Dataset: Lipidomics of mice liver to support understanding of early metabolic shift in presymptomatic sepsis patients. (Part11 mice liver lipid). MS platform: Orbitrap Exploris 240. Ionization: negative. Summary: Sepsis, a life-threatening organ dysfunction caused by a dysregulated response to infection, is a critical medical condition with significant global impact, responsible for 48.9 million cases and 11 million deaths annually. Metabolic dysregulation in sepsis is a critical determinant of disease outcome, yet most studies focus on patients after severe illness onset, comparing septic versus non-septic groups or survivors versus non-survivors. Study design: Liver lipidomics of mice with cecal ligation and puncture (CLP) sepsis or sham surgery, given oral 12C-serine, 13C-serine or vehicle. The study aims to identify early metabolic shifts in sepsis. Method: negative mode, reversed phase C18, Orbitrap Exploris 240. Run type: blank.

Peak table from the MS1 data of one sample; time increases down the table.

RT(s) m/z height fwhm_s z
404 309.174 3.2e4 15 -
405 684.827 3.5e4 15 -
405 272.959 3.5e4 118 -
405 253.960 2.9e4 6 -
405 526.848 2.9e4 31 -
405 460.875 4.8e4 39 -
405 432.857 3.4e4 61 -
405 300.004 2.9e4 20 -
406 576.802 5.6e4 21 -
406 650.797 2.7e4 7 -
406 257.955 2.5e4 14 -
407 418.072 3.3e4 15 -
407 310.859 2.6e4 27 -
407 910.721 2.4e4 8 -
407 473.852 2.8e4 3 -
408 326.904 4.1e4 11 -
408 265.904 3.4e4 6 -
408 515.115 3.1e4 5 -
408 297.003 2.9e4 10 -
409 302.899 4.3e4 12 -
409 217.850 2.8e4 11 -
409 525.866 2.7e4 20 -
409 216.937 3.6e4 40 -
409 227.495 3.4e4 34 -
409 436.816 3.4e4 57 -
409 587.837 3.3e4 19 -
409 622.792 2.8e4 15 -
409 401.882 2.8e4 5 -
409 826.752 2.5e4 3 -
410 718.783 3.5e4 20 -
410 322.845 2.5e4 17 -
411 324.882 2.8e4 19 -
412 790.783 2.8e4 4 -
413 448.831 2.8e4 5 -
413 598.854 2.7e4 19 -
413 336.931 2.5e4 21 -
413 227.493 3.1e4 88 -
413 340.203 2.9e4 13 -
413 690.844 2.6e4 21 -
413 391.031 2.5e4 29 -
415 305.927 4.6e4 23 -
415 225.002 3.3e4 28 -
415 306.858 3.0e4 17 -
415 320.875 2.9e4 11 -
415 784.763 2.5e4 5 -
415 656.808 2.4e4 12 -
416 690.777 3.6e4 18 -
416 616.839 3.1e4 12 -
416 625.803 2.7e4 15 -
416 324.942 2.6e4 15 -
417 362.935 4.6e4 15 -
417 572.790 2.9e4 15 -
417 832.768 2.7e4 9 -
417 504.804 2.7e4 13 -
418 912.595 3.6e4 7 -
418 980.583 3.3e4 5 -
418 764.780 3.1e4 15 -
418 616.223 2.6e4 7 -
419 352.855 4.7e4 12 -
419 257.958 4.0e4 7 -
419 271.921 2.4e4 15 -
419 562.817 3.6e4 24 -
420 230.766 3.1e4 9 -
421 650.801 3.9e4 14 -
421 786.771 3.9e4 11 -
421 851.628 3.4e4 8 -
421 774.746 2.6e4 6 -
423 225.798 4.9e4 8 -
423 227.894 3.0e4 3 -
423 392.870 2.7e4 4 -
424 280.905 4.0e4 17 -
424 311.934 2.7e4 6 -
425 269.933 3.1e4 79 -
425 317.892 2.9e4 21 -
425 448.832 2.6e4 4 -
426 525.866 3.6e4 20 -
426 630.804 3.0e4 7 -
426 326.904 3.0e4 17 -
426 384.935 2.7e4 17 -
427 361.889 3.1e4 22 -
427 231.871 2.5e4 8 -
427 328.881 2.5e4 9 -
427 790.781 3.4e4 12 -
427 572.851 3.4e4 41 -
429 758.765 2.6e4 21 -
430 564.829 3.8e4 9 -
430 780.760 3.7e4 37 -
430 306.859 3.2e4 52 -
430 650.798 2.5e4 7 -
431 836.779 3.7e4 58 -
431 535.288 2.7e4 11 -
432 452.863 4.0e4 35 -
432 690.844 2.5e4 22 -
433 306.909 2.6e4 11 -
433 225.798 2.5e4 7 -
433 320.875 2.8e4 22 -
433 684.826 2.6e4 16 -
433 318.852 2.5e4 6 -
434 544.839 3.3e4 23 -
434 630.804 2.5e4 13 -
435 568.832 2.9e4 8 -
435 842.797 2.7e4 7 -
435 752.813 2.6e4 13 -
435 312.857 2.9e4 33 -
435 320.849 2.8e4 4 -
435 634.761 2.4e4 7 -
436 441.892 3.7e4 27 -
436 473.851 2.6e4 10 -
437 514.832 4.9e4 10 -
437 260.983 2.8e4 57 -
437 562.818 2.6e4 4 -
437 362.939 3.6e4 11 -
437 598.854 2.7e4 12 -
438 618.785 2.8e4 7 -
438 784.765 2.6e4 4 -
439 790.782 3.5e4 13 -
439 656.807 3.4e4 15 -
439 440.909 2.4e4 13 -
440 234.761 3.2e4 19 -
440 433.871 3.1e4 26 -
440 718.784 3.3e4 24 -
440 333.895 2.4e4 11 -
441 706.758 2.7e4 3 -
442 557.815 3.3e4 13 -
443 616.224 2.7e4 27 -
444 500.845 3.3e4 78 -
444 758.764 2.5e4 11 -
445 433.871 2.7e4 18 -
445 301.863 2.7e4 8 -
445 716.777 2.8e4 14 -
447 650.801 3.9e4 19 -
447 222.028 2.8e4 34 -
447 648.791 2.7e4 7 -
447 438.893 2.5e4 17 -
447 361.889 5.0e4 4 -
447 271.921 3.4e4 12 -
447 416.074 3.4e4 12 -
447 244.849 2.7e4 18 -
447 222.842 2.7e4 5 -
448 702.749 3.4e4 7 -
449 320.875 2.7e4 13 -
449 535.289 2.9e4 14 -
449 206.855 2.5e4 13 -
449 260.932 2.4e4 9 -
450 790.783 2.5e4 13 -
450 616.839 4.0e4 35 -
450 322.905 2.6e4 17 -
451 684.826 3.0e4 5 -
452 339.915 3.9e4 19 -
452 258.952 3.1e4 45 -
452 231.871 3.0e4 23 -
452 393.172 2.7e4 5 -
452 230.766 2.4e4 7 -
453 530.867 3.7e4 19 -
453 526.849 2.8e4 11 -
453 205.988 2.5e4 11 -
453 706.759 2.6e4 7 -
453 842.796 2.5e4 5 -
454 217.850 3.4e4 60 -
454 630.805 3.2e4 3 -
454 440.909 3.0e4 5 -
454 255.770 2.6e4 5 -
455 702.808 3.5e4 39 -
455 280.905 3.2e4 19 -
455 324.882 3.1e4 30 -
455 568.831 2.7e4 16 -
455 326.904 2.7e4 15 -
455 842.729 2.7e4 9 -
456 234.761 3.6e4 33 -
457 216.781 3.0e4 55 -
457 650.803 2.6e4 5 -
458 427.858 3.1e4 27 -
458 306.909 2.8e4 21 -
458 476.852 2.4e4 7 -
458 582.819 4.4e4 17 -
458 619.786 2.6e4 39 -
459 293.179 3.1e4 7 -
460 572.792 3.0e4 7 -
460 227.496 2.9e4 19 -
460 206.979 3.1e4 33 -
460 784.766 2.7e4 27 -
462 764.780 4.8e4 34 -
462 322.905 2.7e4 5 -
462 253.960 2.7e4 17 -
462 452.844 2.6e4 19 -
463 256.964 2.5e4 9 -
464 712.838 4.5e4 132 -
464 758.765 3.1e4 14 -
464 310.859 3.0e4 74 -
464 630.804 2.9e4 7 -
464 230.766 2.7e4 15 -
466 243.947 3.4e4 29 -
466 508.816 3.4e4 43 -
466 526.849 2.9e4 4 -
466 424.843 2.5e4 25 -
466 656.809 4.1e4 5 -
466 216.937 3.3e4 82 -
466 572.851 3.0e4 35 -
466 728.752 2.9e4 9 -
466 650.798 2.9e4 19 -
466 374.846 2.8e4 13 -
467 306.909 2.6e4 7 -
467 577.866 2.5e4 9 -
468 690.844 3.2e4 16 -
468 684.827 3.1e4 10 -
468 706.757 2.6e4 7 -
468 590.834 3.2e4 10 -
468 336.931 2.7e4 22 -
469 528.863 4.7e4 39 -
469 370.886 3.9e4 7 -
469 269.933 3.4e4 13 -
469 504.804 3.0e4 35 -
469 250.980 2.7e4 10 -
469 760.765 2.7e4 5 -
469 503.139 2.6e4 8 -
470 616.224 2.7e4 25 -
470 496.103 3.1e4 30 -
470 271.921 2.5e4 7 -
470 429.877 2.5e4 7 -
471 367.906 3.6e4 7 -
471 204.940 2.7e4 5 -
471 241.946 2.5e4 9 -
471 273.827 2.5e4 5 -
472 427.858 2.6e4 13 -
472 258.952 2.9e4 13 -
472 318.023 2.4e4 5 -
473 519.850 2.9e4 11 -
473 324.942 2.7e4 10 -
474 352.854 3.6e4 13 -
474 656.809 3.4e4 4 -
474 526.849 3.1e4 11 -
474 306.909 3.0e4 15 -
475 557.816 3.3e4 21 -
476 440.829 2.4e4 7 -
476 562.816 2.6e4 17 -
476 487.883 2.5e4 7 -
477 728.812 3.1e4 19 -
477 201.822 2.8e4 9 -
478 225.799 3.4e4 7 -
478 244.849 3.1e4 15 -
478 225.002 2.9e4 25 -
478 344.885 2.7e4 16 -
478 201.849 2.6e4 7 -
478 630.804 2.5e4 17 -
479 232.764 3.7e4 40 -
479 625.802 2.5e4 6 -
479 656.808 2.4e4 3 -
480 572.851 3.6e4 7 -
480 504.864 3.4e4 37 -
480 780.762 3.1e4 21 -
480 311.875 3.0e4 26 -
480 312.857 2.4e4 11 -
480 362.940 3.7e4 9 -
480 718.786 3.1e4 27 -
480 1031.096 3.1e4 3 -
480 324.882 2.9e4 20 -
481 253.960 2.8e4 7 -
482 306.858 2.9e4 10 -
482 687.773 2.6e4 7 -
482 590.835 3.1e4 3 -
482 317.892 3.0e4 16 -
482 248.849 3.0e4 11 -
482 269.933 2.6e4 29 -
483 440.909 3.4e4 20 -
483 530.866 2.9e4 13 -
483 495.245 2.6e4 5 -
484 564.829 5.0e4 16 -
484 690.844 3.6e4 8 -
484 362.934 4.3e4 26 -
484 619.787 2.4e4 10 -
485 307.897 5.6e4 2 -
485 433.871 4.5e4 12 -
485 273.827 4.1e4 13 -
485 416.074 3.9e4 13 -
485 440.828 3.9e4 7 -
485 320.875 3.7e4 11 -
485 427.858 2.8e4 24 -
486 718.782 4.4e4 6 -
486 227.495 3.5e4 23 -
486 788.578 2.8e4 10 -
486 297.004 3.8e4 11 -
486 702.808 3.7e4 43 -
486 344.885 3.4e4 10 -
486 789.574 3.0e4 7 -
487 203.978 4.0e4 21 -
487 263.852 3.8e4 36 -
487 985.523 3.5e4 3 -
487 1064.539 3.4e4 6 -
487 535.288 3.2e4 14 -
487 366.911 3.0e4 18 -
487 814.593 2.9e4 7 -
487 780.761 2.7e4 5 -
487 881.565 2.6e4 5 -
488 917.537 3.2e4 9 -
488 217.850 2.9e4 25 -
488 253.960 2.5e4 7 -
488 450.846 2.4e4 13 -
488 265.850 4.6e4 21 -
488 495.244 2.7e4 20 -
488 346.882 2.7e4 27 -
488 1057.517 2.6e4 7 -
489 1063.537 5.2e4 8 -
489 418.071 3.0e4 9 -
489 310.905 2.9e4 19 -
489 444.106 2.8e4 6 -
489 1001.565 2.7e4 7 -
489 848.746 2.6e4 11 -
490 849.565 4.3e4 9 -
490 842.733 3.2e4 7 -
490 336.931 2.6e4 7 -
490 393.171 3.0e4 5 -
490 243.955 2.7e4 32 -
490 396.891 2.5e4 15 -
491 855.563 4.7e4 11 -
491 429.877 2.8e4 7 -
492 341.913 4.7e4 28 -
492 258.952 3.3e4 14 -
492 352.854 3.2e4 4 -
492 243.947 3.1e4 9 -
493 476.851 3.0e4 7 -
493 362.940 2.9e4 7 -
493 300.003 2.6e4 7 -
494 587.836 2.8e4 12 -
495 526.849 3.2e4 16 -
495 684.826 2.5e4 9 -
497 590.834 3.0e4 12 -
497 706.759 2.5e4 6 -
498 774.747 3.5e4 12 -
498 284.950 2.7e4 11 -
498 225.799 3.8e4 3 -
498 320.875 3.6e4 10 -
499 790.784 3.1e4 18 -
500 650.800 3.8e4 17 -
500 232.764 3.2e4 56 -
500 326.904 3.1e4 11 -
500 716.777 2.7e4 3 -
500 718.785 2.6e4 8 -
500 336.931 2.5e4 3 -
500 686.771 2.5e4 11 -
500 780.760 3.9e4 35 -
502 311.934 2.5e4 4 -
502 684.827 3.2e4 44 -
503 391.887 2.8e4 7 -
503 634.763 2.4e4 9 -
504 258.952 3.6e4 31 -
504 690.779 3.6e4 18 -
504 317.892 2.6e4 16 -
505 200.859 4.1e4 6 -
505 227.796 2.5e4 18 -
506 764.781 2.9e4 13 -
506 340.203 2.5e4 24 -
506 628.874 3.1e4 3 -
506 206.855 3.1e4 11 -
507 243.947 2.5e4 11 -
508 271.921 2.9e4 17 -
508 752.814 2.6e4 7 -
508 612.827 2.6e4 20 -
508 440.909 2.5e4 18 -
508 300.842 2.5e4 4 -
508 310.905 3.2e4 19 -
508 616.224 3.0e4 27 -
508 324.882 2.7e4 19 -
508 718.785 2.5e4 8 -
509 544.840 3.0e4 87 -
510 234.761 3.2e4 34 -
510 418.071 2.5e4 15 -
511 322.845 2.7e4 20 -
511 329.085 2.5e4 27 -
511 842.734 2.5e4 10 -
512 458.861 5.4e4 19 -
512 493.111 2.6e4 11 -
512 758.765 2.6e4 14 -
512 656.808 2.7e4 21 -
514 218.844 2.5e4 6 -
514 496.103 2.7e4 18 -
514 392.870 2.6e4 11 -
515 362.940 2.5e4 8 -
516 225.002 3.1e4 16 -
516 764.782 3.0e4 5 -
516 452.844 2.7e4 8 -
516 590.835 2.7e4 9 -
517 504.864 3.3e4 33 -
517 557.816 3.3e4 35 -
518 718.785 3.4e4 19 -
518 774.746 3.3e4 10 -
518 311.875 3.1e4 41 -
518 324.882 2.6e4 17 -
518 227.492 2.5e4 3 -
519 265.904 2.9e4 35 -
520 396.891 3.2e4 6 -
521 440.828 2.5e4 5 -
522 690.778 3.4e4 45 -
522 562.817 3.5e4 60 -
522 710.555 3.4e4 9 -
522 427.858 2.7e4 18 -
522 416.074 2.7e4 40 -
523 384.935 2.7e4 7 -
523 326.904 2.6e4 5 -
524 535.289 2.7e4 27 -
524 433.871 2.5e4 11 -
